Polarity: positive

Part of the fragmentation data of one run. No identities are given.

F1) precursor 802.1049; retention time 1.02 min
{"peakList": [[181.0841,100],[183.0983,26],[644.0123,14],[622.0281,9],[617.8203,6],[182.1015,5],[670.8975,5],[474.0515,5],[573.8976,5],[184.1054,5],[366.9693,5],[568.8799,5],[619.9087,4],[501.4053,4],[242.0605,4]]}

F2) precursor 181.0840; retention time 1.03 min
{"peakList": [[181.0859,100],[139.9668,10],[171.0767,8],[81.0680,7],[131.9725,7],[140.0248,7],[123.0433,6],[123.0860,6],[154.0995,6],[141.9577,6],[121.0636,6],[137.0590,5],[158.9762,5],[165.0555,4]]}

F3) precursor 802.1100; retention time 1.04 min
{"peakList": [[181.0835,100],[183.0997,40],[644.0155,35],[652.5891,10],[516.0455,9],[569.9871,8],[619.0933,8],[419.9238,7],[484.9064,7],[525.9965,7],[530.8713,7],[627.1606,7],[294.9758,7],[464.9748,7],[341.8934,6],[447.0193,6],[627.7430,6],[703.0496,6],[185.0358,6],[338.1165,6],[426.4984,6],[690.8969,6],[184.1050,6],[655.4500,6],[283.1479,5],[343.3501,5],[483.4304,5],[558.0102,5],[686.5281,5],[702.9095,5],[622.0325,5],[307.1180,4],[459.9399,4],[564.8964,4],[585.9627,4],[588.8610,4]]}

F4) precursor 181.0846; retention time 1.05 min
{"peakList": [[181.0837,100],[121.0981,10],[123.0812,10],[96.9593,9],[95.9741,9],[121.0599,8],[141.9605,7],[163.1076,6],[170.9645,6],[158.9973,5],[159.9659,5]]}

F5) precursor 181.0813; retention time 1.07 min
{"peakList": [[181.0838,100],[159.9701,28],[141.9592,13],[164.0205,11],[175.0250,10],[160.0183,9],[89.9413,7],[111.9605,6],[133.0638,6],[113.9867,5]]}

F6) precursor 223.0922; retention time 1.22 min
{"peakList": [[223.0950,100],[193.0104,11],[189.1341,9],[206.0311,9],[177.1302,9],[163.0453,8],[183.0182,7],[169.0042,6],[219.0628,6],[165.1174,5]]}

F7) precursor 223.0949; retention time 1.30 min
{"peakList": [[223.0961,100],[182.1889,11],[177.1295,9],[165.9464,7],[200.9610,6],[217.0208,6]]}

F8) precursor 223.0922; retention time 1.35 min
{"peakList": [[223.0931,100],[159.9732,9],[141.0544,8],[141.0172,5],[125.0590,5],[213.0755,5]]}

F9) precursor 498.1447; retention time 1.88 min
{"peakList": [[185.0814,100],[498.1434,25],[312.1563,20],[285.0740,15],[347.1286,15],[406.1085,15],[229.0524,14],[137.0578,14],[288.9325,13],[301.0892,12],[182.1389,11],[232.0567,11],[251.1280,11],[79.0526,10],[481.0928,10],[203.0289,10],[329.0727,10],[401.1327,10],[171.0225,9],[241.1434,9],[422.0648,9],[197.0856,8],[245.0655,8],[282.0644,8],[389.1323,8],[153.0536,8],[199.0260,8],[330.1327,8],[335.0554,8],[371.0239,8],[353.0872,7],[353.3004,7],[407.8638,7],[233.0213,7],[280.9520,7],[281.1217,7]]}

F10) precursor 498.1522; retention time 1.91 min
{"peakList": [[185.0828,100],[498.1478,32],[432.1454,29],[188.0854,20],[409.0973,20],[154.0536,19],[220.0158,19],[170.0564,18],[471.1169,18],[268.0685,17],[404.0826,17],[181.0560,16],[266.0913,16],[124.0499,15],[227.0554,15],[256.9993,15],[300.9997,15],[241.9941,14],[298.0381,14],[209.0438,14],[245.0716,14],[314.1763,14],[153.0540,13],[227.0970,13],[235.0997,13],[311.2259,13],[347.1356,13],[387.1308,13],[169.0485,12],[196.2423,12],[207.0606,12],[423.1113,12],[381.0702,12],[427.2779,12],[428.0622,12],[298.1234,11]]}

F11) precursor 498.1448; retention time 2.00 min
{"peakList": [[185.0813,100],[498.1511,72],[185.0519,33],[227.0970,24],[170.0547,22],[153.0539,21],[246.0499,20],[277.0759,18],[385.1797,17],[464.0451,17],[257.0001,15],[268.0693,14],[403.1290,14],[439.0475,14],[283.0454,14],[415.9712,14],[133.0455,13],[449.0915,13],[453.1428,13],[80.9523,13],[253.1355,13],[325.0775,13],[299.1102,12],[398.9871,12],[251.1266,12],[197.0717,11],[209.0726,11],[401.0369,11],[187.0611,10],[266.8950,10],[281.1096,10],[316.9824,10],[318.0542,10],[371.1016,10],[154.0605,9],[161.0456,9]]}

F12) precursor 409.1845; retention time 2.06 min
{"peakList": [[409.1827,100],[274.0827,11],[248.9912,9],[268.0745,8],[124.9891,7],[341.2408,7],[148.9717,7],[222.9894,7],[239.1335,7],[112.9886,6],[194.0816,6],[278.1584,6],[190.9668,6],[317.0441,6],[321.1235,6],[369.2236,5],[377.1394,5],[225.0320,5],[347.1493,5],[390.2244,5],[259.0384,5],[315.0529,5],[267.1541,5],[371.1616,5],[385.0919,5],[156.0108,4]]}

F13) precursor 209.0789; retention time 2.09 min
{"peakList": [[209.0809,100],[167.0288,11],[145.1053,10],[101.0613,8],[125.9850,8],[182.0088,8],[155.0125,8],[150.0645,7],[151.0393,7],[162.1377,6],[133.0994,6],[148.0827,5],[162.9937,5]]}

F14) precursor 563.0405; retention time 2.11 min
{"peakList": [[293.0153,100],[281.1363,16],[272.0264,14],[295.0143,14],[294.0315,12],[385.2508,12],[185.0348,11],[373.0384,11],[160.0740,9],[263.0519,9],[297.1364,9],[547.1811,9],[293.0566,9],[291.1510,8],[295.0909,8],[326.0310,8],[471.0416,8],[354.9892,7],[363.0021,7],[369.0868,7],[472.0312,7],[295.1140,7],[384.1478,7],[422.0517,7],[161.0020,7],[299.1406,7],[373.1334,7],[453.0147,7],[184.0367,6],[295.2222,6],[311.0226,6],[341.0093,6],[363.0742,6],[235.0340,6],[356.1241,6],[363.0405,6]]}

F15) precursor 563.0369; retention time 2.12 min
{"peakList": [[293.0149,100],[311.0244,12],[271.0342,12],[295.0133,10],[145.0488,9],[291.1226,9],[337.1045,9],[332.0717,7],[344.9990,7],[410.1998,7],[217.0852,7],[363.0162,6],[452.0669,6],[294.0128,6],[295.1114,6],[375.0297,6],[377.9689,6],[484.7839,6],[289.1115,5],[297.1093,5],[355.8538,5],[243.0485,5],[406.9105,5],[490.0761,5],[295.1326,5],[295.9334,5],[302.9721,5],[350.1499,5],[510.4746,5],[191.0361,5],[294.1420,5],[324.1479,5],[457.0602,5],[108.0414,4],[295.0741,4],[337.1611,4]]}

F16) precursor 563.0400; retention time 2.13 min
{"peakList": [[293.0145,100],[295.0158,13],[294.0228,11],[385.1657,7],[434.9886,7],[165.0507,5],[233.0740,5],[185.0426,5],[271.0330,5],[243.0627,5],[409.0944,5],[290.0107,5],[335.1295,5],[353.1427,5],[434.1370,5],[305.9933,4],[311.0280,4],[425.0640,4],[151.0739,4],[235.9795,4],[429.0779,4],[272.0333,4],[561.2304,4]]}

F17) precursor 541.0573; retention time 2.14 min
{"peakList": [[271.0320,100],[156.0120,42],[272.0360,29],[273.0312,11],[267.1202,9],[269.1494,8],[270.9797,8],[454.0309,8],[214.0253,8],[281.1281,8],[284.1630,8],[268.9552,8],[359.1501,8],[189.0896,7],[280.1281,7],[92.0435,7],[157.0249,7],[319.0828,7],[353.0954,6],[271.0695,6],[347.1546,6],[460.5639,6],[265.1357,6],[282.1793,6],[411.0985,6],[150.9610,5],[207.0953,5],[303.0562,5],[157.0012,5],[453.0922,5],[460.1122,5],[267.1628,5],[316.9444,5],[444.8916,5],[313.1631,5],[527.9921,5]]}

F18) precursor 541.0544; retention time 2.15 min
{"peakList": [[271.0303,100],[156.0114,48],[273.0309,15],[157.0138,12],[108.0451,11],[269.1820,9],[272.0321,9],[283.1447,9],[271.0855,7],[539.2349,6],[229.0066,6],[409.4648,6],[281.1331,6],[303.1450,6],[357.0802,6],[456.9993,6],[364.1454,5],[270.9408,5],[435.0022,5],[435.3712,5],[281.0975,5],[344.9986,5],[377.9854,5],[161.0547,5],[389.0070,5],[233.1535,5],[237.1103,5],[305.0340,5],[484.9282,5],[489.0833,5],[207.0189,4],[227.0581,4],[264.0771,4],[323.0994,4],[415.1010,4],[537.0552,4]]}

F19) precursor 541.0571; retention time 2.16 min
{"peakList": [[271.0310,100],[156.0102,34],[272.0378,20],[269.1295,8],[273.0299,7],[116.0266,5],[283.1437,5],[271.1475,4]]}

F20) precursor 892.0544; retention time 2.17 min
{"peakList": [[622.0273,100],[271.0334,36],[623.0300,13],[156.0114,9],[273.0321,6],[267.9387,6],[393.9693,5],[455.9940,5],[108.0403,5],[624.0590,5],[272.0388,4],[344.9912,4],[477.9884,4]]}

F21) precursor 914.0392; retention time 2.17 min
{"peakList": [[293.0145,100],[644.0094,28],[271.0292,17],[273.0332,14],[295.0024,13],[713.1493,12],[527.1409,11],[587.1904,11],[385.1602,11],[706.9641,11],[312.0255,10],[722.5748,10],[724.9784,10],[587.5573,9],[622.0278,9],[606.0355,9],[546.0588,9],[276.9564,8],[487.5760,8],[648.0004,8],[732.2858,8],[746.9857,8],[409.1874,8],[675.3453,8],[557.0120,7],[787.5369,7],[911.8091,7],[481.0392,7],[507.1626,7],[295.0732,7],[405.1519,7],[565.0331,7],[220.0668,6],[335.2300,6],[842.0042,6],[322.0419,6]]}

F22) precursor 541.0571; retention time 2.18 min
{"peakList": [[271.0326,100],[156.0111,25],[273.0294,12],[272.0356,11],[281.1359,4]]}

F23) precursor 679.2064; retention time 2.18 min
{"peakList": [[409.1882,100],[363.0260,15],[411.1935,10],[285.9666,10],[347.9870,9],[156.0075,9],[271.0283,9],[293.0388,9],[189.1285,8],[274.0424,8],[373.9515,8],[425.4642,8],[555.1503,8],[622.0306,7],[406.1518,7],[576.4415,7],[546.5511,7],[144.0059,6],[535.0660,6],[293.0042,6],[483.4431,6],[514.5068,6],[392.0331,6],[575.5505,6],[410.0089,6],[346.0879,5],[443.1351,5],[259.0482,5],[331.1331,5],[449.8172,5],[597.0361,5],[239.0643,5],[312.0830,5],[598.9874,5],[606.9514,5],[618.1185,5]]}

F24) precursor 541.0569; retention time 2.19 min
{"peakList": [[271.0322,100],[156.0107,27],[273.0279,10],[272.0317,8],[283.1179,6],[283.1495,4]]}

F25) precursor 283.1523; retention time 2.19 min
{"peakList": [[283.1547,100],[265.1432,26],[281.1342,10],[156.0177,9],[188.9258,6],[246.2332,6],[161.0559,6],[239.1448,6],[133.0836,6],[195.0399,6],[222.0811,6],[247.0710,6],[99.0338,5],[172.9761,5],[280.9148,5],[134.9418,5],[249.1142,5],[173.0377,5],[266.1314,5],[152.1381,4]]}

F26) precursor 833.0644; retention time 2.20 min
{"peakList": [[293.0154,100],[563.0314,15],[294.0185,11],[295.0078,7],[365.7528,7],[426.0636,5],[365.0723,5],[568.0030,5],[731.0764,5],[347.1480,4],[334.0552,4],[565.0298,4],[611.1259,4],[622.0382,4],[423.8375,4],[517.9918,4],[603.9625,4],[678.9873,4]]}

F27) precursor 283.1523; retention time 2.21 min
{"peakList": [[283.1530,100],[281.1339,11],[238.1123,8],[265.1214,6],[152.0247,5],[193.1209,5],[231.0762,5],[107.0512,5],[115.0489,5],[189.0901,4],[220.0212,4],[169.1037,4],[183.0194,4],[89.0602,4],[167.1077,3],[183.1041,3],[237.1916,3],[95.0486,3],[232.0246,3],[265.1487,3],[264.1312,3]]}

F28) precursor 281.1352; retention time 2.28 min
{"peakList": [[281.1372,100],[265.1430,65],[244.0744,23],[147.0306,20],[156.0110,14],[240.0320,14],[114.0975,13],[150.0944,12],[189.0879,12],[196.1094,12],[139.0367,11],[166.0516,11],[133.9578,10],[149.0519,10],[196.0177,10],[198.1096,10],[133.1028,10],[276.1283,10],[223.0848,10],[225.0792,10],[271.0701,9],[165.0898,8],[273.0930,8],[223.1930,7]]}

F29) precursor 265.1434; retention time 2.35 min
{"peakList": [[265.1451,100],[149.0980,18],[217.1195,16],[161.0936,12],[172.0904,11],[233.0846,9],[159.1011,9],[218.0123,9],[240.9296,8],[247.1325,8],[237.0622,8],[252.0871,8],[193.1004,8],[149.0609,7],[185.0775,7],[191.0219,7],[193.1242,7],[207.9036,7],[130.0773,7],[155.1204,7],[201.0890,7],[171.0795,6],[173.1345,6],[175.0730,6],[231.1435,6],[115.0500,6],[117.0645,6],[145.0999,6],[148.0827,6],[152.0568,6],[187.1095,6],[190.0622,6],[208.0798,6],[235.0747,6],[162.9903,6],[199.0615,6]]}

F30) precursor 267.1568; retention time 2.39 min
{"peakList": [[267.1584,100],[167.0736,4],[230.0266,4],[206.0556,4],[249.1453,4],[265.1089,4],[161.0124,3],[192.9958,3],[256.0477,3],[191.1077,3],[189.1289,3],[167.1122,3],[233.1247,3],[235.0574,3],[248.0248,3],[182.0559,3],[125.0575,3],[265.1456,3],[221.1478,2],[226.1589,2],[255.0891,2],[91.0447,2],[238.9418,2],[153.0937,2],[187.0958,2],[251.2070,2],[125.1342,2],[219.1036,2],[97.0618,2],[135.0450,2],[177.0475,2],[239.1507,2]]}

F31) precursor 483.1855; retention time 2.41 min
{"peakList": [[483.1839,100],[387.1368,15],[445.1265,15],[225.1109,13],[422.9882,13],[393.1413,12],[250.0726,11],[424.0670,11],[384.1012,10],[396.1632,9],[234.0333,9],[385.0718,8],[315.0252,8],[421.0740,8],[235.0847,8],[329.1018,7],[271.0152,7],[349.0132,7],[422.1012,7],[481.2084,7],[299.0387,7],[480.1611,7],[431.1035,7],[263.0485,6],[327.0480,6],[269.1299,6],[297.1205,6],[464.2725,6],[481.2900,6],[203.0521,6],[301.0907,6],[251.0932,5],[357.1231,5],[385.0495,5],[413.0714,5],[151.1130,5]]}

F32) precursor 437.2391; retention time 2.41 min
{"peakList": [[437.2336,100],[182.0673,9],[401.1455,9],[281.0503,8],[371.0581,8],[187.0447,8],[267.1717,8],[310.9861,8],[421.2021,8],[287.1063,8],[393.1123,8],[265.1434,7],[435.1597,7],[155.9633,7],[222.1184,7],[350.9867,7],[239.1445,6],[299.0313,6],[346.1677,6],[374.4544,6],[328.9478,6],[421.3498,6],[165.0519,6],[231.0557,6],[281.1143,6],[322.0972,6],[419.2865,6],[267.1007,5],[272.0684,5],[339.0766,5],[369.2228,5],[315.9703,5],[381.1898,5]]}

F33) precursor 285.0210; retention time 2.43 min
{"peakList": [[156.0132,100],[285.0223,66],[283.1492,54],[108.0437,35],[99.9855,15],[149.0745,13],[157.0118,12],[170.9838,12],[120.0455,11],[241.0620,10],[97.0761,10],[281.0855,9],[159.0332,8],[193.0930,8],[109.0992,6],[110.0579,6],[181.1608,6],[145.0950,6],[146.9981,6],[143.9751,6],[192.0993,6]]}

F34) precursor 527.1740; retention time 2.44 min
{"peakList": [[527.1778,100],[317.0793,29],[271.1042,12],[429.1750,12],[302.0405,11],[470.1158,11],[181.0832,10],[255.0519,9],[290.0924,9],[383.0400,9],[233.0800,9],[235.0129,8],[283.1471,8],[387.1088,8],[366.1951,8],[207.0332,8],[286.0871,8],[301.0518,8],[309.0314,8],[507.1094,8],[240.0916,7],[282.1409,7],[421.1210,7],[450.9389,7],[386.1341,7],[397.1073,7],[289.0256,7],[315.1494,7],[373.0818,7],[525.2387,7],[266.1462,6],[308.9558,6],[256.0105,6],[270.1436,6],[524.2861,6],[142.0523,6]]}

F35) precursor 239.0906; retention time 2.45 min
{"peakList": [[239.0888,100],[111.0811,24],[205.0702,9],[198.1112,8],[113.0591,8],[203.1332,8],[159.0691,8],[109.1003,6],[179.0260,6],[223.1520,6],[149.0938,5],[169.0516,5]]}

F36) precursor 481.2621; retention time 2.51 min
{"peakList": [[481.2657,100],[267.1619,15],[381.1342,7],[418.0406,6],[307.0034,6],[479.2053,6],[239.9795,5],[385.9055,5],[397.1055,5],[123.0466,5],[130.9362,5],[329.0984,5],[184.0293,5],[153.0564,5],[182.0536,5],[225.1059,5],[237.0349,5],[335.0824,5],[444.2552,5],[369.1203,4],[355.0448,4],[413.1939,4],[170.9924,4],[268.1259,4],[338.1692,4],[364.0590,4],[321.1285,4],[357.0099,4],[440.1895,4],[217.0511,4],[219.0593,4],[271.9905,4],[285.0708,4],[216.0664,3],[315.1139,3],[317.3346,3]]}

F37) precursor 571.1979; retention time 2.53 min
{"peakList": [[181.0504,100],[343.0983,20],[182.0491,13],[269.0382,13],[408.0688,12],[295.1153,11],[267.0266,11],[275.0460,10],[369.0462,10],[301.6848,10],[313.1120,10],[407.1956,10],[110.9669,9],[199.0634,9],[287.0277,9],[307.9989,9],[203.0532,9],[417.9688,9],[526.2502,9],[155.0686,8],[197.0497,8],[232.0803,8],[433.6899,8],[569.1710,8],[569.2172,8],[285.0532,8],[304.0844,8],[369.0877,8],[455.0976,8],[167.0650,7],[235.0126,7],[239.0189,7],[281.1032,7],[309.1244,7],[531.9817,7],[278.0833,7]]}

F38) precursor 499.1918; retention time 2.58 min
{"peakList": [[499.1933,100],[497.2368,11],[181.0509,10],[477.9773,8],[232.8381,7],[392.1214,7],[145.0459,7],[424.1646,6],[182.0489,6],[444.8080,6],[138.0563,6],[267.1621,6],[359.1209,6],[202.9776,5],[345.0359,5],[391.1104,5],[151.0361,5],[153.0174,5],[359.2561,5],[368.9944,5],[466.1513,5],[479.2233,5],[167.0442,5],[325.1665,5],[371.1556,5],[462.5355,5],[241.0650,5],[433.1459,5],[299.0659,4],[277.1022,4],[333.9356,4],[393.1860,4],[93.0683,4],[191.0837,4],[184.0737,4],[282.0420,4]]}

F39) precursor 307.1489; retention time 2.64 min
{"peakList": [[307.1524,100],[305.1425,24],[289.1400,15],[245.9102,10],[124.0444,10],[190.0563,10],[289.2873,10],[95.0510,9],[182.0512,9],[209.0289,9],[232.0275,9],[297.0341,9],[302.9290,9],[201.0438,8],[251.2070,8],[225.0218,8],[242.8651,8],[109.0592,8],[141.0899,8],[137.0546,7],[164.1166,7],[170.9869,7],[177.0100,7],[198.0852,6],[215.1822,6],[222.9925,6],[245.1703,6],[261.0617,6],[218.0281,6],[249.1074,6],[291.1613,6],[167.0687,6],[289.0180,6],[211.0142,5],[224.9876,5],[305.0884,5]]}

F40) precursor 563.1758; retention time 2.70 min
{"peakList": [[563.1765,100],[515.1749,12],[205.1074,11],[283.9764,11],[305.1308,11],[470.1091,11],[453.1822,11],[198.0852,10],[158.9918,10],[164.0608,10],[531.9650,10],[181.9838,9],[249.1488,9],[309.0879,8],[509.6611,8],[265.0742,8],[505.1319,8],[217.1221,7],[263.1339,7],[297.0589,7],[370.0536,7],[219.0167,7],[307.1735,7],[373.1303,7],[547.3348,7],[486.9307,7],[189.0457,6],[365.0906,6],[267.1631,6],[321.1743,6],[426.0216,6],[464.0677,6],[487.0470,6],[560.2274,6],[133.0944,6],[240.0619,6]]}
